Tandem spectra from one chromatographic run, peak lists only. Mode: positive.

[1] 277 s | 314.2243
159.0681|999;
172.0750|899;
175.0601|616;
186.0928|411;
184.0768|351;
296.1985|312;
214.1241|298;
176.0645|273;
158.0611|234;
312.2287|234;
160.0797|209;
161.0828|209;
231.1237|209;
210.1006|191;
188.0740|188;
217.1019|184;
162.0591|177;
272.1996|177;
185.0849|170;
173.0877|163;
198.0964|163;
183.0773|152;
130.0630|149;
189.0777|145;
199.0990|131;
225.0468|131;
156.0744|127;
252.1374|127

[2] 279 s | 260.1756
175.0641|999;
146.0616|218;
176.0774|211;
147.0667|175;
188.0753|120;
258.1523|86;
187.0583|81;
93.0596|62;
148.0733|60;
172.1052|60;
174.0591|58;
189.0775|58;
162.2091|55;
186.0632|55;
244.1749|50;
200.0657|48

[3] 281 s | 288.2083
175.0644|999;
186.0574|589;
286.1944|504;
188.0705|466;
147.0691|181;
159.0690|152;
146.0662|137;
176.0689|136;
174.0554|117;
172.0800|106;
189.0736|99;
202.0855|82;
187.0578|69;
162.0562|68;
173.0803|54;
200.0799|54

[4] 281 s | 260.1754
186.0551|999;
175.0655|985;
147.0680|526;
176.0624|403;
188.0751|232;
258.1539|180;
146.0633|171;
132.0427|127;
160.0728|127;
162.0547|127;
189.0861|118

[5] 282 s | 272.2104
270.1903|999;
159.0673|786;
184.0804|633;
172.0753|606;
168.0875|268;
160.0728|235;
186.0801|229;
175.0638|207;
198.0906|196;
173.0847|186;
200.1196|169;
228.0651|169;
158.0600|136;
255.1212|136;
185.0758|126;
187.1017|120;
268.7435|115;
159.1628|104

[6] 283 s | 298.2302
172.0771|999;
159.0700|986;
296.2014|295;
173.0827|274;
160.0737|185;
186.0936|136;
184.0790|78;
198.0921|78;
210.0918|65;
158.0615|60;
185.0872|59;
212.1069|55;
183.0692|48;
199.0987|41;
211.0983|40

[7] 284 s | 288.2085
175.0646|999;
286.1969|417;
188.0708|391;
186.0573|386;
147.0687|167;
146.0614|136;
159.0697|97;
189.0800|92;
176.0683|78;
202.0871|73;
174.0583|64;
200.0720|60;
172.0787|57;
187.0625|33;
160.0757|32

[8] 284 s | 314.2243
159.0702|999;
175.0630|381;
172.0773|325;
146.0617|270;
184.0772|238;
226.1250|236;
198.0906|230;
158.0623|221;
176.0714|219;
312.2271|219;
212.1062|198;
200.1043|162;
162.0569|142;
185.0834|142;
196.0738|140;
296.2075|132;
186.0889|130;
188.0758|121;
199.0955|117;
210.0948|117;
160.0814|113;
183.0726|108;
216.1039|104;
266.1625|83;
110.9778|77;
225.1197|74;
173.0769|70;
187.0981|70

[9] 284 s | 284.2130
186.0573|999;
184.0757|443;
175.0661|415;
185.0833|382;
159.0690|318;
188.0762|266;
172.0757|220;
198.0922|198;
202.0892|193;
200.0747|161;
146.0624|140;
187.0623|108;
201.0867|88;
168.0791|85;
147.0691|84;
189.0812|84;
160.0807|76;
244.1250|64;
176.0705|54;
197.0836|49;
199.0961|49;
216.0979|49;
94.8698|47;
132.0795|38;
144.0522|38;
196.0738|37;
244.8326|37;
169.0749|34

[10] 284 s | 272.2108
159.0679|999;
270.1874|844;
184.0738|656;
185.0845|458;
172.0789|178;
168.0735|125;
175.0645|119;
188.0762|119;
162.0548|106;
158.0707|99;
120.0459|96;
198.0871|92;
131.0632|82;
173.0765|82;
229.1350|82;
199.1021|73;
174.0590|66

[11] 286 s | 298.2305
172.0779|999;
159.0704|757;
173.0829|237;
296.2019|162;
160.0749|131;
184.0759|94;
186.0907|73;
198.0917|60;
199.0982|49;
210.0923|42;
196.0762|35;
183.0690|34;
185.0826|34;
158.0614|34;
145.0546|32

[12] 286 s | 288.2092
175.0650|999;
188.0729|343;
186.0567|299;
286.1938|226;
147.0682|207;
176.0706|142;
146.0627|130;
189.0784|99;
202.0874|81;
159.0694|61;
172.0747|46

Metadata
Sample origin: Pseudomonas aeruginosa
MS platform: microTOF LC
Study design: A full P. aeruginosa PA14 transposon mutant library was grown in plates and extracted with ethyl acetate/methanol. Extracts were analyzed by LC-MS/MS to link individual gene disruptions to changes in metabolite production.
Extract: ethyl acetate/methanol
Strain: PA14
Genotype: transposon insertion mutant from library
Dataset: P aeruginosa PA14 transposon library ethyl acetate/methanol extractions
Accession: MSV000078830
